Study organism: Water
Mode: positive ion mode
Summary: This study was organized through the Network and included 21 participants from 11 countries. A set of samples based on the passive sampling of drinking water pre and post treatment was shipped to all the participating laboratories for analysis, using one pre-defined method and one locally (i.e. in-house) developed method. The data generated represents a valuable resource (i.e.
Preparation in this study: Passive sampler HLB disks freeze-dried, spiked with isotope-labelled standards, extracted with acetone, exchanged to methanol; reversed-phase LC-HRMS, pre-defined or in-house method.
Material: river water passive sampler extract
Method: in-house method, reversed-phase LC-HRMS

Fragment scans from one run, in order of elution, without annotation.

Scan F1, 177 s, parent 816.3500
647.0906: 999; 648.0945: 159; 648.1016: 144; 655.0861: 133; 655.0969: 85;
661.0789: 178; 661.0861: 149; 669.0730: 275; 685.0400: 275; 699.0333: 76

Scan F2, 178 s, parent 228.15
56.0486: 628; 74.0589: 181; 86.0593: 201; 88.0385: 123; 102.0538: 580;
114.0538: 190; 116.0702: 150; 132.0636: 999; 160.0591: 565; 184.9980: 151

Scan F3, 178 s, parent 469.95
160.0591: 125; 271.0457: 119; 271.0503: 176; 317.0542: 999; 353.0250: 327;
353.0303: 289; 354.9955: 277; 355.0008: 389; 466.9540: 196; 466.9631: 170

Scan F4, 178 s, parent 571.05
315.0650: 644; 317.0567: 438; 331.0441: 999; 339.0332: 182; 512.0360: 259;
513.0245: 308; 515.0361: 192; 520.0215: 508; 520.5211: 188; 527.0177: 387

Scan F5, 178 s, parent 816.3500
647.0945: 999; 648.0949: 154; 655.0865: 106; 661.0757: 101; 661.0829: 142;
669.0771: 252; 671.0540: 58; 685.0441: 270; 699.0412: 73; 699.0486: 58

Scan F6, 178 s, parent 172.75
56.0486: 999; 56.9646: 603; 60.0429: 226; 70.0645: 169; 74.0589: 256;
86.0580: 412; 88.0385: 152; 102.0538: 161; 114.0538: 190; 132.0652: 262

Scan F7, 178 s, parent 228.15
56.0486: 455; 74.0589: 161; 86.0593: 208; 88.0371: 97; 102.0538: 404;
114.0538: 195; 116.0702: 101; 132.0652: 999; 160.0591: 490; 184.9980: 86

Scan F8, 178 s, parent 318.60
169.0539: 35; 182.0407: 262; 213.0451: 198; 257.0737: 172; 271.0526: 141;
315.0850: 999; 315.0974: 546; 316.0651: 53; 316.0801: 235; 317.0617: 269

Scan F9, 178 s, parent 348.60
181.0646: 354; 207.0430: 793; 225.0537: 703; 251.0321: 305; 253.0380: 312;
269.0409: 522; 281.0331: 520; 287.0546: 674; 331.0466: 541; 339.0358: 999

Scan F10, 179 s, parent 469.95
160.0573: 102; 271.0457: 108; 271.0503: 167; 317.0542: 999; 339.0384: 147;
353.0223: 359; 353.0276: 382; 355.0008: 357; 466.9601: 195; 466.9662: 113

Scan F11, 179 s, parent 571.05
287.0522: 138; 315.0650: 462; 317.0592: 434; 331.0441: 999; 513.0308: 234;
513.5333: 125; 519.0328: 125; 520.0247: 353; 520.5243: 146; 527.0145: 142

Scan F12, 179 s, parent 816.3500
331.0415: 46; 331.0466: 47; 647.0945: 999; 648.0949: 130; 655.0865: 110;
661.0793: 124; 669.0735: 225; 671.0540: 47; 685.0405: 263; 699.0375: 52

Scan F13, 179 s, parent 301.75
56.0495: 140; 60.0439: 105; 74.0588: 181; 86.0592: 277; 88.0383: 150;
114.0536: 364; 132.0650: 999; 133.0672: 240; 160.0624: 734; 161.0622: 215

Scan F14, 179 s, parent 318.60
169.0518: 33; 182.0423: 236; 213.0448: 231; 257.0734: 164; 271.0499: 150;
315.0795: 999; 315.0945: 556; 316.0671: 59; 316.0796: 201; 317.0613: 230

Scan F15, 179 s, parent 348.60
163.0513: 364; 181.0643: 469; 207.0447: 770; 225.0513: 813; 269.0359: 460;
269.0451: 647; 281.0303: 616; 287.0542: 845; 331.0436: 721; 339.0379: 999

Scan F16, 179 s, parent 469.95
160.0589: 144; 271.0453: 140; 271.0522: 149; 317.0563: 999; 353.0245: 420;
353.0324: 305; 355.0003: 528; 466.9534: 132; 466.9594: 140; 466.9655: 143

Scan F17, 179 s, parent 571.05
315.0671: 498; 316.0671: 110; 317.0563: 390; 331.0462: 999; 332.0406: 109;
513.0237: 154; 513.0333: 122; 520.0176: 229; 520.0272: 176; 527.0137: 212

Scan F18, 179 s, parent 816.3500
331.0462: 57; 647.0936: 999; 648.0975: 151; 655.0820: 109; 655.0892: 109;
661.0784: 124; 669.0762: 195; 677.0635: 52; 685.0395: 229; 699.0365: 53

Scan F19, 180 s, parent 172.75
56.0485: 999; 56.9645: 816; 60.0429: 185; 70.0644: 242; 74.0588: 189;
81.9954: 177; 86.0592: 390; 102.0523: 155; 114.0521: 209; 132.0634: 320

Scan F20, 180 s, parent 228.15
56.0485: 464; 60.0429: 78; 74.0576: 140; 86.0579: 201; 88.0383: 92;
102.0537: 444; 114.0536: 210; 116.0685: 110; 132.0650: 999; 160.0589: 639

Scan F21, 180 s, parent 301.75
56.0485: 131; 60.0439: 100; 74.0588: 193; 86.0592: 245; 88.0383: 134;
114.0536: 379; 132.0650: 999; 133.0672: 226; 160.0607: 707; 161.0622: 199

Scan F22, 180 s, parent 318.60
169.0555: 34; 182.0404: 221; 213.0448: 219; 257.0734: 148; 271.0499: 141;
315.0795: 999; 315.0895: 760; 315.1045: 189; 316.0821: 170; 317.0588: 247

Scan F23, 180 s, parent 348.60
163.0531: 426; 181.0624: 498; 207.0427: 930; 225.0534: 820; 253.0354: 363;
269.0428: 699; 281.0326: 570; 287.0542: 831; 331.0487: 546; 339.0379: 999

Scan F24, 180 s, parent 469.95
160.0571: 150; 271.0499: 181; 317.0563: 999; 353.0139: 139; 353.0192: 314;
353.0245: 307; 353.0298: 276; 355.0003: 375; 355.0056: 409; 466.9594: 137

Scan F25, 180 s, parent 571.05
315.0671: 999; 316.0696: 191; 317.0563: 510; 317.0638: 350; 331.0436: 954;
513.0237: 308; 513.0301: 301; 520.0144: 293; 520.0208: 355; 520.5267: 191

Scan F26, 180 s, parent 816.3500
331.0436: 53; 647.0936: 999; 648.0940: 160; 655.0820: 110; 655.0928: 114;
661.0784: 119; 669.0762: 194; 677.0671: 49; 685.0395: 223; 699.0439: 47

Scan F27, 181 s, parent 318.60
169.0539: 38; 182.0407: 226; 213.0451: 233; 257.0715: 132; 271.0503: 178;
299.0441: 33; 315.0850: 999; 316.0627: 35; 316.0801: 209; 317.0593: 285

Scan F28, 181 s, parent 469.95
160.0574: 184; 271.0503: 158; 271.0550: 140; 317.0518: 836; 317.0568: 999;
353.0251: 356; 355.0009: 467; 355.0062: 447; 466.9541: 153; 466.9602: 181

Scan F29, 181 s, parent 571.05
287.0523: 163; 315.0651: 578; 316.0677: 176; 317.0543: 503; 317.0593: 526;
317.0643: 340; 331.0442: 999; 513.0245: 200; 513.0341: 158; 520.0184: 186

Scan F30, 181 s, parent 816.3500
331.0442: 59; 647.0947: 999; 648.0950: 162; 649.0997: 38; 655.0867: 117;
661.0831: 112; 669.0736: 161; 671.0578: 42; 677.0646: 39; 685.0443: 209

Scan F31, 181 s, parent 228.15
56.0486: 641; 60.0429: 74; 74.0590: 157; 86.0593: 206; 88.0371: 117;
102.0539: 457; 114.0538: 249; 116.0687: 119; 132.0636: 999; 160.0591: 548

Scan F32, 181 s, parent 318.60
169.0539: 38; 182.0407: 188; 213.0451: 240; 257.0738: 107; 271.0503: 164;
299.0465: 27; 315.0825: 999; 316.0677: 32; 316.0826: 169; 317.0593: 265

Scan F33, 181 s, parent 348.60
163.0534: 465; 181.0646: 489; 207.0430: 999; 225.0538: 986; 251.0344: 406;
269.0432: 821; 281.0331: 609; 287.0547: 828; 331.0442: 675; 339.0384: 998

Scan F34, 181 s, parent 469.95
271.0457: 162; 271.0503: 179; 317.0568: 999; 318.0575: 134; 353.0145: 133;
353.0251: 288; 353.0303: 269; 355.0009: 405; 355.0062: 452; 466.9602: 160

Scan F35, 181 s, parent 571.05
287.0499: 132; 315.0551: 121; 315.0701: 496; 317.0568: 463; 317.0618: 419;
331.0442: 999; 332.0437: 124; 513.0277: 151; 513.0373: 140; 520.0217: 133

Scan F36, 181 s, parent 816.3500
331.0467: 55; 647.0947: 999; 648.0986: 137; 655.0867: 100; 661.0831: 104;
669.0772: 140; 671.0578: 33; 677.0682: 35; 685.0406: 166; 685.0479: 163

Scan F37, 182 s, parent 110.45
56.0485: 587; 56.9645: 455; 58.0643: 999; 59.0699: 206; 59.0721: 247;
60.0418: 95; 68.9816: 230; 74.0588: 259; 84.9570: 544; 84.9596: 606

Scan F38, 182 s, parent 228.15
56.0485: 623; 60.0428: 75; 74.0588: 130; 86.0592: 188; 88.0383: 102;
102.0537: 484; 114.0536: 205; 116.0685: 117; 132.0650: 999; 160.0589: 499

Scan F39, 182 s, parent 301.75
56.0485: 136; 74.0588: 183; 86.0592: 248; 88.0383: 151; 102.0537: 103;
114.0536: 367; 132.0650: 999; 133.0672: 222; 160.0624: 656; 161.0622: 168

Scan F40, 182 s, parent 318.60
169.0536: 46; 182.0423: 199; 213.0447: 292; 257.0733: 111; 271.0498: 191;
315.0795: 941; 315.0844: 999; 316.0646: 30; 316.0820: 189; 317.0587: 322

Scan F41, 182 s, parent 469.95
160.0571: 142; 271.0452: 100; 271.0522: 125; 317.0562: 999; 318.0544: 111;
339.0352: 103; 353.0270: 224; 355.0029: 495; 466.9532: 102; 466.9654: 91

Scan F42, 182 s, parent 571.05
287.0589: 113; 315.0695: 402; 316.0695: 86; 317.0562: 618; 318.0594: 62;
331.0435: 999; 332.0456: 106; 512.0320: 53; 513.0300: 124; 520.0239: 99

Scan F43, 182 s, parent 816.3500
331.0435: 48; 647.0935: 999; 648.1010: 147; 649.0949: 36; 655.0854: 101;
661.0818: 94; 669.0723: 112; 671.0529: 36; 677.0670: 32; 685.0430: 158

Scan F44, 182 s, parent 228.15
56.0485: 620; 60.0439: 77; 74.0588: 160; 86.0579: 198; 88.0383: 100;
102.0537: 653; 114.0551: 204; 116.0685: 138; 132.0634: 999; 160.0589: 693

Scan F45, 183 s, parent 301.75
56.0485: 160; 60.0439: 125; 74.0588: 210; 86.0592: 292; 88.0383: 185;
114.0536: 458; 132.0650: 999; 133.0672: 226; 160.0606: 778; 161.0622: 194

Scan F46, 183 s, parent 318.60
169.0536: 52; 182.0404: 175; 213.0447: 274; 257.0756: 106; 271.0498: 193;
299.0435: 31; 315.0819: 999; 316.0621: 28; 316.0795: 181; 317.0587: 324

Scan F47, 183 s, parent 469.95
160.0589: 162; 271.0452: 145; 271.0498: 138; 271.0544: 128; 317.0587: 999;
318.0594: 141; 353.0191: 209; 353.0270: 189; 354.9976: 400; 355.0055: 434

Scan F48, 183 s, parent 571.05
315.0670: 632; 315.0745: 390; 316.0670: 153; 317.0562: 639; 317.0612: 508;
331.0435: 999; 332.0482: 145; 513.0300: 140; 520.0175: 140; 520.0239: 195

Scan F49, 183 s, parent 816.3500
331.0410: 57; 647.0935: 999; 648.0938: 153; 649.0949: 40; 649.1021: 37;
655.0854: 115; 655.0963: 76; 661.0782: 91; 669.0687: 132; 685.0356: 163

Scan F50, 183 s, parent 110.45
56.0485: 537; 56.9635: 617; 58.0643: 999; 59.0721: 298; 60.0429: 83;
60.0451: 84; 68.9805: 323; 74.0589: 280; 78.9828: 86; 84.9584: 770

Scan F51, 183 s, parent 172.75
56.0485: 999; 56.9645: 568; 60.0440: 168; 70.0633: 174; 74.0577: 183;
81.9955: 139; 86.0592: 371; 102.0537: 172; 114.0537: 193; 132.0635: 357

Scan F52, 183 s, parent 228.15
56.0485: 556; 74.0577: 138; 74.0601: 126; 86.0592: 188; 88.0384: 101;
102.0537: 456; 114.0537: 174; 116.0686: 104; 132.0635: 999; 160.0590: 623

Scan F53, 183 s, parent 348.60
163.0514: 439; 181.0644: 470; 207.0428: 824; 225.0535: 916; 251.0319: 390;
269.0429: 782; 281.0328: 502; 287.0544: 739; 331.0464: 680; 339.0381: 999

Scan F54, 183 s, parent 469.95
160.0590: 140; 271.0500: 115; 271.0547: 139; 317.0565: 999; 318.0547: 117;
353.0220: 265; 353.0273: 300; 355.0005: 637; 355.0058: 442; 466.9566: 108

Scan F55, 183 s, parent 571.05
287.0568: 117; 315.0647: 480; 315.0722: 417; 315.0797: 143; 317.0540: 728;
317.0614: 566; 317.0714: 110; 331.0438: 999; 331.0489: 786; 332.0535: 116

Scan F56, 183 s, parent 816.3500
331.0464: 50; 647.0940: 999; 648.0943: 137; 649.0954: 31; 655.0859: 92;
661.0787: 81; 669.0729: 97; 671.0571: 33; 685.0399: 147; 686.0470: 28

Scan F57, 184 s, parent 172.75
56.0485: 999; 56.9635: 520; 60.0429: 191; 70.0633: 177; 74.0589: 173;
86.0592: 378; 102.0523: 156; 112.0207: 115; 114.0537: 188; 132.0635: 280

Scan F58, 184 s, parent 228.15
56.0485: 648; 74.0589: 134; 86.0579: 190; 88.0371: 82; 102.0537: 540;
114.0537: 185; 116.0701: 118; 132.0635: 999; 160.0590: 521; 189.0855: 80

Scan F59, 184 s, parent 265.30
60.0429: 56; 74.0589: 82; 86.0592: 91; 86.0618: 57; 88.0371: 76;
114.0537: 137; 114.0567: 92; 130.0465: 67; 132.0651: 761; 160.0590: 999

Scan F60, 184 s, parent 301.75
56.0485: 184; 74.0589: 280; 86.0592: 318; 88.0384: 195; 102.0537: 131;
114.0537: 515; 132.0651: 999; 133.0673: 237; 160.0625: 735; 161.0623: 189

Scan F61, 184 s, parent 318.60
169.0537: 45; 182.0405: 137; 213.0449: 296; 257.0735: 77; 271.0500: 202;
299.0438: 27; 315.0797: 999; 315.0847: 981; 316.0798: 125; 317.0565: 305

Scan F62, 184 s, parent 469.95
160.0590: 208; 271.0500: 148; 317.0565: 999; 318.0522: 121; 318.0572: 104;
353.0141: 130; 353.0194: 196; 353.0299: 229; 355.0005: 539; 355.0084: 512

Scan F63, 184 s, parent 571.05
287.0568: 135; 293.0989: 61; 315.0672: 585; 316.0648: 188; 317.0565: 737;
318.0622: 77; 331.0438: 999; 332.0484: 120; 513.0303: 92; 520.0146: 100

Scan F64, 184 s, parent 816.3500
331.0438: 52; 647.0940: 999; 648.0979: 145; 649.1026: 35; 655.0859: 98;
661.0787: 77; 669.0729: 98; 671.0534: 28; 671.0607: 26; 685.0399: 134

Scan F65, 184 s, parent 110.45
56.0486: 404; 56.9635: 391; 56.9657: 331; 58.0644: 999; 59.0679: 80;
59.0722: 241; 62.9826: 79; 68.9818: 222; 74.0590: 128; 84.9585: 449

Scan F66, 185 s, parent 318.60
169.0539: 45; 182.0407: 134; 213.0451: 309; 243.0534: 32; 257.0738: 75;
271.0504: 199; 315.0801: 926; 315.0851: 999; 316.0802: 123; 317.0568: 324

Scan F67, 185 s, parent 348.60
181.0646: 564; 207.0430: 999; 225.0538: 824; 269.0410: 700; 269.0455: 709;
281.0308: 529; 287.0523: 871; 331.0391: 458; 331.0442: 539; 339.0359: 907

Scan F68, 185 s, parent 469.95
132.0620: 130; 160.0592: 168; 271.0481: 138; 293.0969: 162; 317.0568: 999;
318.0575: 102; 353.0277: 172; 355.0036: 466; 356.0042: 85; 450.9901: 92

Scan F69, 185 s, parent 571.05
160.0574: 54; 287.0523: 109; 315.0651: 588; 316.0752: 117; 317.0568: 800;
318.0575: 107; 331.0442: 999; 332.0488: 115; 513.0278: 87; 520.0313: 72

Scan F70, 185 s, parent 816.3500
331.0468: 51; 647.0948: 999; 648.0987: 155; 655.0868: 87; 661.0723: 46;
661.0832: 69; 669.0664: 63; 669.0737: 66; 685.0370: 111; 685.0443: 106

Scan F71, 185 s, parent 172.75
56.0486: 999; 56.9635: 405; 60.0430: 158; 70.0646: 134; 74.0590: 194;
86.0593: 399; 88.0385: 101; 102.0539: 178; 114.0538: 199; 132.0637: 323

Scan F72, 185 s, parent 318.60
169.0539: 44; 182.0407: 126; 213.0451: 260; 243.0556: 28; 257.0738: 73;
271.0504: 208; 299.0417: 30; 315.0826: 999; 316.0827: 120; 317.0568: 343

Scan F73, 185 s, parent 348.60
163.0534: 511; 181.0646: 468; 207.0430: 999; 225.0538: 999; 269.0432: 659;
281.0308: 541; 287.0547: 903; 331.0416: 450; 331.0468: 548; 339.0410: 868

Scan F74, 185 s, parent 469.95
160.0574: 239; 271.0434: 146; 271.0504: 150; 271.0550: 123; 317.0568: 999;
318.0601: 111; 353.0146: 127; 353.0251: 257; 353.0356: 111; 355.0009: 897

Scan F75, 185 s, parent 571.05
160.0592: 43; 287.0547: 113; 315.0676: 378; 316.0652: 76; 317.0518: 564;
318.0575: 59; 331.0468: 999; 332.0463: 97; 513.0246: 56; 520.0281: 47

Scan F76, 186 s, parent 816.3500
331.0416: 61; 647.0912: 999; 648.0987: 150; 649.0998: 39; 655.0832: 94;
661.0832: 85; 661.0904: 58; 669.0773: 77; 685.0370: 118; 685.0443: 117

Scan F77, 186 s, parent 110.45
56.0485: 488; 56.9635: 461; 58.0644: 999; 59.0711: 233; 60.0429: 85;
62.9804: 99; 68.9806: 328; 74.0589: 209; 78.9841: 103; 84.9584: 543

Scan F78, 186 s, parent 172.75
56.0485: 999; 56.9635: 449; 60.0440: 185; 70.0645: 131; 74.0589: 200;
86.0593: 366; 88.0371: 113; 102.0538: 153; 114.0537: 207; 132.0635: 310

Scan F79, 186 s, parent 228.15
56.0485: 647; 74.0589: 197; 86.0593: 236; 88.0384: 107; 102.0538: 572;
114.0522: 194; 114.0552: 156; 116.0701: 102; 132.0635: 999; 160.0590: 504

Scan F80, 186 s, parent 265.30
56.0485: 97; 74.0565: 70; 86.0580: 136; 88.0371: 75; 102.0552: 67;
114.0537: 178; 130.0450: 65; 130.0850: 82; 132.0635: 999; 160.0590: 953

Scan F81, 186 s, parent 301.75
56.0485: 163; 74.0589: 235; 86.0593: 300; 88.0384: 204; 114.0537: 501;
132.0668: 999; 133.0673: 224; 160.0626: 765; 160.0750: 136; 161.0623: 182

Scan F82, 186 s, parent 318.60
169.0538: 60; 182.0406: 115; 213.0449: 341; 243.0553: 33; 257.0736: 65;
271.0501: 244; 299.0463: 34; 315.0823: 999; 316.0799: 122; 317.0565: 347

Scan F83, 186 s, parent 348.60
163.0515: 446; 181.0645: 544; 207.0408: 999; 225.0515: 742; 251.0320: 435;
269.0430: 853; 281.0329: 400; 287.0569: 781; 331.0464: 530; 339.0381: 766

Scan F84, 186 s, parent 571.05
287.0497: 100; 315.0673: 555; 316.0624: 135; 316.0724: 99; 317.0565: 691;
318.0547: 89; 331.0464: 999; 332.0511: 99; 513.0369: 66; 520.0244: 52

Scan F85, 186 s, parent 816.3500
331.0439: 70; 339.0381: 27; 647.0942: 999; 648.0945: 167; 649.0992: 39;
655.0826: 91; 661.0790: 68; 669.0767: 78; 671.0500: 25; 685.0437: 117

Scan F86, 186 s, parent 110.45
56.0485: 489; 56.9635: 381; 56.9667: 226; 58.0644: 999; 59.0721: 334;
60.0440: 83; 68.9817: 213; 74.0589: 204; 78.9841: 93; 84.9584: 529

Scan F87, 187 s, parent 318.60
169.0538: 55; 182.0406: 103; 213.0449: 335; 243.0532: 29; 257.0736: 62;
271.0501: 236; 299.0463: 33; 315.0823: 999; 316.0799: 114; 317.0565: 356

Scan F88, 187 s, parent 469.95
160.0590: 266; 271.0455: 175; 317.0540: 999; 318.0547: 145; 331.0414: 103;
339.0407: 106; 353.0274: 168; 355.0059: 588; 401.0042: 112; 466.9598: 136

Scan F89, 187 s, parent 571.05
287.0616: 113; 315.0648: 772; 316.0649: 137; 316.0699: 174; 317.0465: 323;
317.0565: 878; 317.0641: 486; 318.0522: 110; 331.0464: 999; 513.0210: 141

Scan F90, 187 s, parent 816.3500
331.0439: 56; 647.0906: 999; 648.1017: 149; 649.0885: 31; 655.0862: 81;
661.0826: 62; 669.0767: 70; 671.0536: 27; 677.0641: 25; 685.0437: 106

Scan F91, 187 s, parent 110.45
56.0475: 532; 56.0496: 536; 56.9635: 524; 58.0644: 999; 59.0722: 283;
59.0743: 154; 68.9817: 231; 74.0589: 262; 84.9584: 746; 86.0606: 97

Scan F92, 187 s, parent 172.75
56.0486: 999; 56.9646: 448; 60.0429: 135; 70.0645: 160; 74.0589: 223;
86.0593: 356; 88.0384: 102; 102.0538: 162; 114.0522: 173; 132.0636: 270

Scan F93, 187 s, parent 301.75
56.0486: 196; 74.0589: 292; 86.0593: 354; 88.0384: 234; 114.0537: 614;
132.0668: 999; 132.0749: 614; 133.0674: 231; 160.0626: 737; 161.0624: 198

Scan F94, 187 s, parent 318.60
169.0538: 57; 182.0406: 116; 213.0450: 366; 257.0737: 71; 271.0502: 293;
299.0440: 42; 315.0774: 983; 315.0824: 999; 316.0825: 116; 317.0567: 391

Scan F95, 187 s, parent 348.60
163.0515: 482; 181.0627: 506; 207.0409: 999; 225.0537: 970; 251.0320: 389;
269.0431: 935; 287.0546: 999; 331.0440: 665; 331.0517: 336; 339.0383: 654

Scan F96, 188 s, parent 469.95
132.0636: 159; 160.0555: 263; 160.0591: 282; 271.0479: 169; 317.0542: 999;
318.0549: 180; 353.0249: 249; 353.0302: 167; 355.0034: 729; 356.0039: 182

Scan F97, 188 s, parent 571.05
287.0522: 133; 287.0593: 94; 315.0649: 445; 315.0724: 305; 316.0650: 95;
316.0700: 89; 317.0567: 999; 318.0549: 82; 331.0466: 944; 332.0461: 115

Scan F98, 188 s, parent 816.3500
331.0414: 63; 647.0944: 999; 648.0947: 156; 649.0994: 33; 655.0864: 81;
661.0828: 57; 669.0697: 61; 671.0539: 21; 685.0366: 107

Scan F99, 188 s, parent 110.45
56.0486: 673; 56.9635: 332; 58.0644: 999; 59.0732: 232; 60.0429: 130;
68.9794: 206; 74.0589: 261; 78.9841: 73; 84.9597: 411; 86.0580: 90

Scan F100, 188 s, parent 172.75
56.0486: 999; 56.9635: 355; 60.0429: 136; 70.0633: 150; 74.0589: 207;
86.0580: 293; 88.0371: 104; 102.0538: 150; 114.0522: 148; 132.0636: 234

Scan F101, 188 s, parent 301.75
74.0589: 239; 86.0593: 292; 88.0384: 189; 114.0537: 575; 132.0684: 999;
132.0765: 470; 133.0674: 232; 160.0626: 780; 160.0733: 246; 161.0624: 188

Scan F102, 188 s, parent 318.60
169.0538: 66; 182.0406: 108; 213.0450: 352; 243.0554: 37; 257.0737: 62;
271.0502: 259; 299.0440: 40; 315.0799: 999; 316.0825: 116; 317.0567: 431

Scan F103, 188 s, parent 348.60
181.0608: 454; 181.0645: 474; 207.0429: 999; 225.0537: 992; 251.0343: 456;
269.0431: 880; 287.0546: 939; 331.0414: 495; 331.0491: 498; 339.0383: 721

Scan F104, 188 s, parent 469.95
132.0636: 145; 160.0591: 497; 271.0479: 178; 317.0567: 999; 318.0549: 200;
353.0249: 239; 355.0060: 885; 356.0066: 140; 401.0016: 184; 466.9509: 162

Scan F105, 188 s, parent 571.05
287.0498: 126; 315.0649: 535; 315.0699: 474; 316.0675: 142; 316.0725: 129;
317.0591: 999; 318.0574: 110; 331.0466: 893; 332.0435: 108; 332.0486: 117

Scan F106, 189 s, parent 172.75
56.0485: 999; 56.9645: 389; 60.0440: 120; 70.0633: 148; 74.0589: 182;
81.9955: 96; 86.0593: 313; 102.0538: 145; 114.0537: 149; 132.0651: 248

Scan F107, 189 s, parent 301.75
74.0589: 276; 86.0593: 332; 88.0384: 214; 114.0537: 569; 132.0651: 995;
132.0684: 999; 132.0780: 423; 133.0673: 223; 160.0626: 775; 160.0679: 503

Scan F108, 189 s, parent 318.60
169.0538: 69; 182.0405: 89; 213.0449: 380; 243.0553: 35; 257.0713: 55;
271.0501: 289; 299.0439: 39; 315.0798: 999; 316.0823: 103; 317.0565: 408

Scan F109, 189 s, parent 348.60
163.0532: 522; 181.0626: 486; 207.0428: 999; 225.0536: 894; 269.0453: 827;
281.0305: 415; 287.0521: 841; 287.0568: 816; 331.0439: 560; 339.0355: 584

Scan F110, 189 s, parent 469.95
132.0619: 155; 160.0519: 169; 160.0590: 313; 271.0501: 194; 317.0540: 999;
318.0597: 180; 353.0195: 155; 355.0006: 619; 355.0059: 588; 401.0014: 188

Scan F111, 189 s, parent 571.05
160.0572: 37; 269.0476: 36; 287.0521: 108; 293.0990: 47; 315.0673: 370;
316.0699: 101; 317.0565: 999; 318.0547: 69; 331.0413: 907; 332.0434: 83

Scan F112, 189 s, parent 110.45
56.0485: 578; 56.9635: 350; 58.0644: 999; 59.0721: 286; 60.0429: 100;
62.9803: 95; 68.9805: 221; 74.0589: 281; 78.9841: 87; 84.9584: 496

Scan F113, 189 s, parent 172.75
56.0485: 999; 56.9645: 272; 60.0440: 195; 70.0645: 117; 74.0589: 235;
86.0593: 451; 88.0384: 129; 102.0538: 146; 114.0537: 219; 132.0651: 322

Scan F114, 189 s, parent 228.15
56.0485: 586; 60.0429: 60; 74.0589: 131; 86.0593: 185; 88.0384: 121;
102.0538: 480; 114.0552: 191; 116.0701: 101; 132.0651: 999; 160.0590: 636

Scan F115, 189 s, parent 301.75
56.0485: 174; 74.0589: 248; 86.0593: 290; 88.0384: 220; 114.0537: 572;
132.0651: 999; 133.0673: 219; 160.0590: 691; 160.0626: 700; 161.0623: 162

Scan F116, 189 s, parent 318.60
169.0538: 68; 182.0405: 88; 213.0429: 350; 243.0553: 44; 257.0736: 52;
271.0501: 264; 299.0414: 36; 315.0798: 999; 316.0798: 96; 317.0565: 425

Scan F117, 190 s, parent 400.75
268.9992: 138; 287.0544: 41; 311.0086: 62; 331.0388: 89; 339.0200: 32;
355.0006: 999; 356.0012: 108; 357.0376: 26; 373.0121: 94; 385.0240: 28

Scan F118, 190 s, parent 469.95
132.0619: 98; 160.0590: 300; 203.1024: 102; 271.0455: 152; 317.0515: 999;
318.0597: 145; 353.0247: 187; 355.0006: 623; 401.0014: 110; 401.0154: 103
